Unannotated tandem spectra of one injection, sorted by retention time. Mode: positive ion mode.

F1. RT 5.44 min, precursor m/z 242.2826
103.073 16
129.082 18
167.141 13
208.144 12
242.280 100

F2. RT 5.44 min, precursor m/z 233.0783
167.949 12
168.943 11
175.012 15
233.078 100

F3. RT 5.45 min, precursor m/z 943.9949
280.043 11
319.154 24
341.207 19
343.134 15
344.812 20
353.134 16
405.187 16
598.593 12
641.069 12
789.870 16
819.035 15
847.155 13
889.069 20
943.991 100

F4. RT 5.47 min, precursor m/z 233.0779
105.031 12
233.076 100

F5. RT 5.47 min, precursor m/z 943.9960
198.868 7
221.097 11
310.671 12
351.198 12
357.868 13
369.203 10
447.743 9
455.223 5
544.054 8
622.340 10
703.123 9
811.236 6
944.000 100

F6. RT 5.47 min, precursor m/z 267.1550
221.152 16
240.109 12
249.134 10
249.192 12
250.072 4
250.156 14
251.123 12
251.161 17
251.230 13
265.145 20
267.153 100

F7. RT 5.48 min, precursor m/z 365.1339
131.070 8
181.080 8
225.178 6
298.961 5
301.125 7
347.177 2
365.139 100

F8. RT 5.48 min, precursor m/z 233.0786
173.131 8
213.020 7
233.079 100

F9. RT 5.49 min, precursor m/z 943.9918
169.127 9
233.043 7
239.127 10
364.920 5
435.071 8
467.144 8
579.242 5
621.046 5
649.462 8
670.892 9
673.742 10
748.048 8
938.205 6
944.001 100

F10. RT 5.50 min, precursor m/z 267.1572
95.086 9
157.117 6
191.111 7
195.091 8
203.073 7
209.116 2
210.115 4
249.154 3
251.160 7
267.156 100

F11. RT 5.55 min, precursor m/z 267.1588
167.103 10
175.029 15
179.067 8
227.089 12
244.023 13
244.984 11
250.045 17
267.155 100

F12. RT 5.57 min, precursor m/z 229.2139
90.063 23
95.089 24
101.057 15
155.112 16
168.146 15
184.988 9
204.965 17
209.188 12
210.163 14
223.006 15
227.225 4
229.217 100

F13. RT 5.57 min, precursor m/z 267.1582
139.112 22
149.101 12
153.124 12
191.135 15
209.191 18
233.219 15
250.151 24
251.238 10
264.967 22
265.142 21
267.155 100

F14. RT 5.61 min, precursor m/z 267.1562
184.000 6
209.071 25
209.121 16
249.135 15
250.151 13
251.099 14
251.190 11
263.085 6
267.152 100

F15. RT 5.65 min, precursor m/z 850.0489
208.964 7
245.939 9
266.936 9
319.927 10
328.960 10
388.992 8
391.935 8
408.756 9
451.962 8
665.252 7
675.979 18
807.995 100
809.006 31
850.048 72

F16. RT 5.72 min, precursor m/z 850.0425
175.988 7
216.959 7
245.933 9
247.926 7
248.918 10
320.924 7
359.944 9
431.947 9
583.966 7
675.984 17
735.083 7
808.005 100
811.181 7
850.055 26

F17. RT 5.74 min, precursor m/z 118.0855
101.941 18
118.088 100

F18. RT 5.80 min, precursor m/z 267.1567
85.097 19
97.060 16
180.102 23
205.200 19
225.109 17
243.070 10
244.072 17
249.140 15
265.143 25
267.155 100

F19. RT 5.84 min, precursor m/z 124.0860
100.030 27
124.087 100

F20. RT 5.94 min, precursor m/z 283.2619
98.915 19
101.059 73
133.962 30
182.166 100
183.030 54
185.155 39
223.131 41
223.213 67
225.107 29
248.166 37
249.228 47
261.139 69
267.107 32

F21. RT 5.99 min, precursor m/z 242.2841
107.083 12
117.056 28
223.213 21
242.281 100

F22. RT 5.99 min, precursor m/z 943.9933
172.037 8
185.096 12
337.104 2
357.222 10
373.916 7
440.879 10
476.931 9
504.990 7
521.301 6
862.475 3
941.130 7
943.995 100

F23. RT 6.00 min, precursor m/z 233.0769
121.098 9
233.078 100

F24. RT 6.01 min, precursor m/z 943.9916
299.182 25
300.811 18
406.791 13
470.102 16
477.211 17
486.111 10
533.096 11
628.956 21
715.115 12
715.231 11
879.003 16
884.992 10
936.742 10
943.986 100

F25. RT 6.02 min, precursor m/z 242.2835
221.073 11
242.284 100

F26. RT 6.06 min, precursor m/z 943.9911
232.111 9
239.737 3
335.110 8
589.163 9
591.036 3
710.137 4
714.466 9
717.381 3
841.038 7
861.573 3
943.996 100

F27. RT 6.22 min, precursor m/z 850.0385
283.156 11
320.911 11
357.945 10
371.157 13
388.991 12
391.928 12
411.952 11
439.151 14
452.955 11
563.954 15
595.267 10
675.973 31
808.007 100
809.022 13

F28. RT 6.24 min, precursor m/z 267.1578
178.004 9
179.142 9
205.119 12
219.051 12
238.175 13
249.179 11
251.228 5
261.081 9
265.137 8
267.155 100

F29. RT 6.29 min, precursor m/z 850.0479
257.949 16
317.938 17
328.966 12
359.954 19
370.978 12
390.978 13
431.945 26
564.961 17
583.972 16
584.002 13
655.986 16
676.981 19
808.001 100
850.047 54

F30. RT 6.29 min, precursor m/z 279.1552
149.020 100
167.034 17
206.089 17
219.105 5
237.112 11
261.224 17
263.151 10
277.213 17
279.158 14

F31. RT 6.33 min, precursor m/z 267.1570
80.946 19
99.046 12
101.063 11
182.028 11
210.120 9
249.057 3
249.144 13
267.153 100

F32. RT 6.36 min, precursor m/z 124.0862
123.094 13
123.967 5
124.036 21
124.087 100

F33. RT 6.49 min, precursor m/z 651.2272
87.043 28
219.066 15
327.134 17
335.156 18
337.104 100
338.115 44
339.012 19
366.161 19
419.162 16
431.165 13
496.232 22
553.189 15
567.403 18
649.364 27

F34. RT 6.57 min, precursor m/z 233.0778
233.077 100
233.116 8

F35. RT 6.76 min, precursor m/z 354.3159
224.143 14
230.137 25
255.213 22
303.189 23
310.080 16
313.280 22
314.288 12
325.147 16
331.290 42
332.309 38
333.144 21
338.343 13
343.741 28
354.317 100

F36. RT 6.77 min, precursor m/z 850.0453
93.070 14
203.128 14
245.936 13
312.202 16
319.934 9
341.147 14
392.956 12
452.931 10
576.535 10
585.213 12
675.976 14
808.014 100
808.991 25
850.043 34

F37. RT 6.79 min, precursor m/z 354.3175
113.077 42
149.101 44
197.072 11
293.166 34
295.116 27
310.310 26
319.190 49
326.882 35
329.974 24
331.306 100
331.336 32
350.319 24
354.317 61

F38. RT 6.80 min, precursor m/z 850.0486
236.951 12
247.931 11
379.172 12
451.946 8
543.953 16
575.496 10
584.949 10
594.025 8
608.957 13
656.981 12
807.997 100
809.009 47
846.867 8
850.038 55

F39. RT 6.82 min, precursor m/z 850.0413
175.988 19
180.896 17
199.129 19
231.064 17
263.120 14
358.020 14
374.962 16
379.954 21
452.924 15
460.992 25
699.059 17
807.994 100
808.997 18
850.048 65

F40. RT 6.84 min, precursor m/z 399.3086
128.078 13
197.100 5
283.834 9
337.096 8
343.215 15
364.325 9
392.941 10
397.165 8
399.304 100

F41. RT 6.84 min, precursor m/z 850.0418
245.941 10
283.847 16
339.016 14
343.218 18
371.966 11
432.936 12
523.965 13
597.068 11
618.571 11
675.980 9
764.637 11
808.004 100
810.026 11
850.045 48

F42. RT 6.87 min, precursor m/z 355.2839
93.038 10
149.095 7
159.115 8
175.000 10
182.839 7
251.011 11
252.275 6
265.241 8
298.908 10
313.279 8
331.292 14
349.318 5
353.254 7
355.279 100

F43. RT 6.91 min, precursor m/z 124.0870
115.960 13
124.087 100

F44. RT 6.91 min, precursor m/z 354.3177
147.078 37
205.084 28
229.075 80
248.805 52
275.151 90
313.290 100
313.331 36
314.095 52
316.982 18
321.261 40
331.111 61
331.301 94
333.310 48

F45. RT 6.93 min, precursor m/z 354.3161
123.046 53
127.093 71
147.086 60
251.269 37
263.110 49
313.295 33
315.302 46
321.233 43
331.299 100
332.301 77
350.322 36
352.182 49

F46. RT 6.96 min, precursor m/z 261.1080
200.859 14
217.035 9
245.139 15
261.110 100

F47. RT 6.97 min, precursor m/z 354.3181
100.066 32
115.061 17
131.087 20
209.111 21
235.123 23
313.294 17
315.157 32
331.301 100
332.303 39
333.321 16
335.233 26
349.297 25
352.208 19
354.314 44

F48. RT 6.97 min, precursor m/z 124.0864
124.086 100
124.112 12
124.235 5

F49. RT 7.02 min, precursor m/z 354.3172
77.003 20
111.063 25
113.078 23
145.103 25
147.078 30
157.082 16
161.094 19
207.069 18
313.285 25
331.302 49
354.316 100

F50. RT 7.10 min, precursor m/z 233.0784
232.148 11
233.078 100
233.111 15

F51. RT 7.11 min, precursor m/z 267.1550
135.121 29
233.070 16
239.132 12
249.143 13
251.163 13
251.237 23
267.154 100

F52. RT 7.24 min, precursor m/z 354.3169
122.093 19
230.152 33
267.253 32
313.288 26
314.312 35
329.292 24
330.025 18
331.294 78
332.318 34
348.816 8
349.304 32
354.317 100

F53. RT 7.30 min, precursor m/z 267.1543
84.084 7
173.051 16
209.068 14
209.124 22
249.146 47
265.134 21
267.154 100

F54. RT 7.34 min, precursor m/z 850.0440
175.985 11
205.147 16
245.937 11
257.952 11
260.934 16
358.931 13
471.951 21
563.973 15
655.964 18
675.984 22
790.990 11
808.001 100
809.006 34
850.037 23

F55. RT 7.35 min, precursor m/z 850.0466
101.061 18
258.951 13
301.133 14
302.905 25
316.981 17
431.965 19
524.959 15
563.968 20
655.959 15
656.057 14
660.946 14
675.968 27
808.002 100
850.043 33

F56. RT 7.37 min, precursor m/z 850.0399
223.088 12
287.158 13
299.915 14
359.159 13
376.321 14
429.951 13
563.978 15
604.979 16
623.883 11
635.989 14
675.973 37
808.008 100
808.982 40
850.036 46

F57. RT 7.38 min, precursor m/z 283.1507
95.084 25
109.096 25
223.203 30
261.184 16
261.241 14
263.239 13
283.148 100

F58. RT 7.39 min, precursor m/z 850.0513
179.073 20
246.955 16
263.178 22
295.962 15
338.417 16
359.952 23
429.281 19
433.072 22
656.021 15
675.983 29
778.836 17
805.528 20
807.997 100
809.022 35

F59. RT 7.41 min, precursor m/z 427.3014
139.037 18
181.017 16
202.092 12
215.171 10
297.123 10
310.921 10
328.030 9
369.161 11
371.171 9
385.237 10
393.251 11
393.428 12
425.285 16
427.300 100

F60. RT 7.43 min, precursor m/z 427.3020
163.150 17
209.195 15
227.130 10
255.010 13
281.838 14
309.105 10
311.151 11
330.180 20
366.202 15
371.156 13
407.301 11
425.214 14
425.284 48
427.301 100

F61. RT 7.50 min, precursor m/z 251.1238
146.092 28
179.076 44
181.123 29
185.092 33
193.081 20
251.120 100

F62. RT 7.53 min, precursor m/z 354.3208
181.082 17
209.218 33
226.947 22
234.084 19
242.188 17
265.174 27
269.141 20
294.258 17
313.294 13
331.298 100
349.328 8
350.326 28
354.321 70

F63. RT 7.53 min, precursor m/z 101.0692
100.077 32
101.071 100

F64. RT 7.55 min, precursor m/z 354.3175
97.100 12
113.041 12
118.025 14
183.097 19
223.098 14
239.244 14
309.200 12
311.166 13
311.290 12
313.286 16
314.294 11
331.304 100
332.312 13
354.313 52

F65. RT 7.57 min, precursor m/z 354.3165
127.096 16
131.089 37
147.082 19
173.133 15
209.048 24
225.143 13
230.152 22
268.196 14
281.091 18
293.166 17
311.275 17
331.303 74
333.313 27
354.318 100

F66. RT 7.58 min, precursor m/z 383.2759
98.106 10
123.041 12
151.063 9
183.007 7
216.091 14
223.087 11
229.124 7
255.118 8
265.132 9
307.158 15
347.340 8
383.274 100

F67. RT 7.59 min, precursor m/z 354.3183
95.013 8
118.068 9
173.130 11
230.135 4
244.087 7
295.177 8
296.296 6
313.298 19
314.304 9
331.170 5
331.300 100
332.319 6
352.235 7
354.321 65

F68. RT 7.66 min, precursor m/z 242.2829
202.177 4
242.283 100

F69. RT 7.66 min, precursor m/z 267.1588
135.115 66
179.143 100
209.115 55
225.098 69
249.151 69
250.143 30
265.146 41

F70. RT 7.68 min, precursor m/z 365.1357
99.094 4
243.103 5
251.087 6
265.099 3
305.129 7
349.234 5
363.184 4
363.266 3
365.132 100

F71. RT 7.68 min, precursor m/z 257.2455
117.089 79
123.113 100
131.110 44
143.959 87
199.073 67
205.179 75
239.146 45

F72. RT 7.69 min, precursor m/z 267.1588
199.165 10
207.097 13
209.080 20
221.218 3
249.147 21
252.034 15
267.156 100

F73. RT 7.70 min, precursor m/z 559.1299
179.181 9
192.238 6
213.096 8
225.063 7
226.056 6
244.053 5
301.049 6
311.149 15
342.313 5
371.101 8
373.110 16
375.111 8
417.191 5
559.125 100

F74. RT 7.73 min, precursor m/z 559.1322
115.080 100
209.029 67
237.003 64
242.844 59
244.161 74
267.018 62
317.984 64
323.130 51
332.982 81
349.110 56
362.968 67
431.333 57
552.000 72
557.370 73

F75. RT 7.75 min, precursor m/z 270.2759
123.040 14
181.080 9
187.161 4
216.089 21
233.118 9
250.150 5
270.276 100

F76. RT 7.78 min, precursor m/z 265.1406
205.089 31
231.118 25
242.863 8
263.157 17
263.187 9
265.141 100

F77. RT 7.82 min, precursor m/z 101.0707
100.074 25
101.071 100
101.106 4

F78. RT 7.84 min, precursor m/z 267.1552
95.083 12
163.074 16
163.112 13
209.074 18
230.061 7
233.232 21
249.137 8
251.168 16
267.154 100

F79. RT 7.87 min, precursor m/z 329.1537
157.083 8
255.121 16
282.271 14
304.963 18
327.200 10
329.155 100

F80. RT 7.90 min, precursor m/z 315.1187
149.059 100
183.057 9
184.889 13
253.174 7
257.108 12
313.184 10

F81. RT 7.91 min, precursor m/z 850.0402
162.963 24
203.121 15
231.155 18
258.962 25
320.922 18
369.839 16
429.285 17
450.940 15
461.990 20
763.463 15
808.016 100
809.007 46
847.586 20
850.050 61

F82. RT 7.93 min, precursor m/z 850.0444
117.086 12
123.113 10
233.167 11
299.924 16
319.948 12
357.148 11
397.156 12
487.241 12
575.495 10
675.983 20
806.501 10
807.985 100
808.989 15
832.736 10

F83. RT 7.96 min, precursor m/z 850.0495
238.954 17
269.943 19
275.917 15
337.954 17
340.295 15
391.263 16
403.179 15
563.955 17
655.967 21
675.984 21
808.007 100
809.001 19
809.109 14
850.053 46

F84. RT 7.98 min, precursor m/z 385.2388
180.110 9
183.058 7
187.096 17
211.098 13
215.149 9
225.086 14
252.166 5
268.951 13
325.090 5
327.187 10
338.344 16
368.388 16
383.180 12
385.238 100

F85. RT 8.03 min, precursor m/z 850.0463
306.180 15
320.915 14
341.933 17
348.328 12
365.148 18
502.216 13
549.467 16
563.987 20
651.471 13
675.989 34
677.003 13
808.001 100
809.017 30
850.055 51

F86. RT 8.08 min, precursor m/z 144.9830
121.969 77
144.983 100

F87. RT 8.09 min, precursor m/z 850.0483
133.081 16
145.124 15
197.079 14
219.154 26
233.078 12
324.221 15
473.304 15
544.971 14
549.499 14
675.978 28
695.974 12
805.507 12
808.001 100
850.060 44

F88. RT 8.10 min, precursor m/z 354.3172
97.100 9
103.056 7
131.087 9
155.100 7
179.100 7
201.169 8
313.291 15
314.289 7
331.301 100
332.288 10
332.310 7
349.313 7
349.342 6
354.317 45

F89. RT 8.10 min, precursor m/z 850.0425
188.119 15
263.188 14
348.971 15
366.131 16
430.954 14
451.945 13
455.240 14
601.472 13
655.971 17
675.984 13
808.006 100
809.006 22
809.995 16
831.543 15

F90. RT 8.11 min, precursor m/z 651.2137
117.092 11
208.073 10
211.089 7
239.076 9
250.154 12
255.157 7
297.273 7
305.257 7
309.182 9
333.164 7
335.180 11
337.103 100
338.108 8
339.116 10

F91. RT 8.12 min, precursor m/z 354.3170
80.946 8
99.059 12
101.039 9
137.062 12
181.087 8
221.153 11
239.122 10
271.118 11
309.173 10
313.292 37
314.298 13
331.302 72
352.353 8
354.317 100

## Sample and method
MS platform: maXis
Preparation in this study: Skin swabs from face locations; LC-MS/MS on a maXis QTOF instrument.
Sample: run type: pooled QC
Study: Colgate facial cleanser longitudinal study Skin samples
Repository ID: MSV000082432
